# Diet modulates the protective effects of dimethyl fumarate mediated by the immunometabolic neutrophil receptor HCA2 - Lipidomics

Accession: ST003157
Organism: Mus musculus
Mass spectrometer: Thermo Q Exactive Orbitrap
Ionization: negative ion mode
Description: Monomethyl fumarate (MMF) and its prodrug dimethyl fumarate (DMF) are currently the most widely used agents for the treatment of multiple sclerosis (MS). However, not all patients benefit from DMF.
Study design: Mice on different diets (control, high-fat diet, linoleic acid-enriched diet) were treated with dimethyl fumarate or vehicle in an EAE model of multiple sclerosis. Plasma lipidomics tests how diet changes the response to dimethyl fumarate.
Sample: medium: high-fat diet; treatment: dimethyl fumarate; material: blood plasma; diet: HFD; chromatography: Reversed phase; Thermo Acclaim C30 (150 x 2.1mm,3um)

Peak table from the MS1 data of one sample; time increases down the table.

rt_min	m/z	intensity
14.64	814.600	7.0e5
14.64	940.570	5.9e5
14.64	1008.558	4.7e5
14.64	1076.545	3.3e5
14.64	796.551	2.5e5
14.64	1144.532	2.4e5
14.64	1212.520	2.1e5
14.64	1016.729	1.8e5
14.64	962.649	1.6e5
14.64	1280.505	1.3e5
14.64	1030.638	1.1e5
14.64	932.525	1.0e5
14.64	758.609	9.2e4
14.64	1000.517	8.6e4
14.64	954.607	8.5e4
14.64	898.655	6.4e4
14.64	1022.593	5.7e4
14.64	1241.559	5.0e4
14.64	824.471	4.2e4
14.70	818.630	8.2e5
14.70	894.662	7.8e5
14.70	886.618	1.2e5
14.70	1158.561	5.2e4
14.75	982.539	4.9e5
14.75	1333.586	3.1e5
14.75	1469.561	1.4e5
14.75	863.556	9.2e4
14.79	914.553	5.8e5
14.79	1265.599	4.7e5
14.79	824.664	4.0e5
14.79	704.562	3.6e5
14.79	1211.630	2.7e5
14.79	2078.272	2.7e5
14.79	1051.609	2.3e5
14.79	842.629	2.2e5
14.79	872.639	2.2e5
14.79	1078.624	2.2e5
14.79	1401.576	2.0e5
14.79	1119.594	2.0e5
14.79	1004.620	2.0e5
14.79	1146.615	1.9e5
14.79	1279.616	1.7e5
14.79	1187.581	1.3e5
14.86	874.666	6.8e5
14.86	1942.298	6.2e5
14.86	1591.249	5.8e5
14.86	2483.015	5.3e5
14.86	2618.984	5.0e5
14.86	901.704	4.9e5
14.86	915.635	4.9e5
14.86	2010.283	4.6e5
14.86	1007.665	4.0e5
14.86	1593.259	3.8e5
14.86	802.563	3.8e5
14.86	936.632	3.6e5
14.86	942.654	3.2e5
14.86	987.633	3.0e5
14.86	1075.656	3.0e5
14.86	1010.639	2.6e5
14.86	1143.641	2.2e5
14.86	1681.323	2.0e5
14.86	1002.604	2.0e5
14.86	985.625	1.7e5
14.86	1797.302	1.7e5
14.86	1123.610	1.4e5
14.86	1105.855	1.2e5
14.86	1055.622	1.2e5
14.86	1824.315	1.0e5
14.91	1483.405	8.2e5
14.91	939.679	7.7e5
14.91	920.676	6.3e5
14.91	1238.779	6.2e5
14.91	857.745	5.4e5
14.91	361.163	4.7e5
14.91	1272.775	3.9e5
14.91	293.176	3.6e5
14.91	983.620	2.9e5
14.91	2431.540	2.0e5
14.91	1730.316	1.6e5
14.91	650.610	1.5e5
14.91	1728.318	1.1e5
14.91	1866.284	1.0e5
14.91	909.644	9.4e4
14.98	1618.878	5.2e5
14.98	664.590	4.7e5
14.98	1466.910	4.6e5
14.98	794.651	4.5e5
14.98	798.565	3.0e5
14.98	788.619	1.5e5
15.04	992.713	3.8e5
15.04	774.547	2.8e5
15.04	928.628	2.4e5
15.04	624.594	2.1e5
15.04	800.618	1.3e5
15.04	865.615	1.2e5
15.09	1645.342	7.8e5
15.09	902.612	5.7e5
15.09	1713.328	5.7e5
15.09	592.568	5.5e5
15.09	774.603	4.6e5
15.09	1279.826	4.5e5
15.09	1848.297	3.4e5
15.09	970.599	2.8e5
15.09	1053.613	1.1e5
15.09	893.649	9.6e4
15.14	1754.295	6.6e5
15.14	821.633	4.4e5
15.14	1822.281	4.4e5
15.14	822.566	3.7e5
15.14	1890.269	3.3e5
15.14	913.669	3.3e5
15.14	863.686	3.0e5
15.14	1958.256	2.9e5
15.14	769.623	2.8e5
15.14	889.621	2.7e5
15.14	957.607	2.4e5
15.14	1025.595	2.3e5
15.14	981.654	2.2e5
15.14	984.626	2.0e5
15.14	1622.284	1.8e5
15.14	1918.293	1.6e5
15.14	1985.274	1.5e5
15.14	2052.259	1.4e5
15.14	2609.940	1.4e5
15.14	680.620	1.2e5
15.14	1106.572	1.1e5
15.14	2567.969	9.2e4
15.14	1851.276	8.6e4
15.14	1029.606	8.4e4
15.14	1904.267	8.2e4
15.14	1894.243	7.3e4
15.14	1632.309	7.0e4
15.14	1147.634	6.6e4
15.14	2120.240	5.5e4
15.18	916.568	8.1e5
15.18	1171.599	7.3e5
15.18	984.556	5.9e5
15.18	1239.585	5.3e5
15.18	830.674	5.3e5
15.18	1567.253	4.6e5
15.18	876.683	3.8e5
15.18	1635.236	3.2e5
15.18	883.693	3.1e5
15.18	1052.543	2.6e5
15.18	1185.616	2.0e5
15.18	1704.223	2.0e5
15.18	1120.530	2.0e5
15.18	1049.643	1.9e5
15.18	1117.629	1.9e5
15.18	2026.243	1.7e5
15.18	1586.952	1.5e5
15.18	2094.228	1.3e5
15.18	1188.584	1.3e5
15.18	1161.571	1.2e5
15.18	961.619	9.4e4
15.18	1768.299	8.4e4
15.18	1097.593	7.4e4
15.25	1102.853	6.2e5
15.25	680.577	3.8e5
15.25	707.597	3.5e5
15.25	868.690	3.2e5
15.25	1307.573	2.9e5
15.25	912.633	2.8e5
15.25	1641.337	2.4e5
15.25	896.680	2.1e5
15.25	784.622	2.0e5
15.25	1709.323	1.9e5
15.25	1052.612	1.7e5
15.25	1120.599	1.5e5
15.25	1777.309	1.5e5
15.25	1093.581	1.5e5
15.25	980.621	1.4e5
15.25	1253.602	1.4e5
15.25	1188.521	1.3e5
15.25	1048.608	9.8e4
15.25	1256.575	9.1e4
15.25	1256.504	8.1e4
15.25	1229.556	7.7e4
15.25	1324.562	7.1e4
15.25	1457.562	6.4e4
15.25	668.518	5.8e4
15.25	997.619	5.5e4
15.30	990.650	5.5e5
15.30	936.674	3.8e5
15.30	1375.561	2.2e5
15.30	772.589	1.6e5
15.30	1443.548	1.5e5
15.30	1321.590	1.1e5
15.30	1116.599	7.9e4
15.30	1365.533	6.1e4
15.30	1392.548	5.7e4
15.34	1239.833	2.7e5
15.34	1193.828	1.5e5
15.34	1511.537	9.9e4
15.34	746.573	7.8e4
15.34	743.610	7.5e4
15.34	750.583	5.4e4
15.34	1525.552	5.1e4
15.37	776.563	2.1e5
15.40	994.731	1.5e5
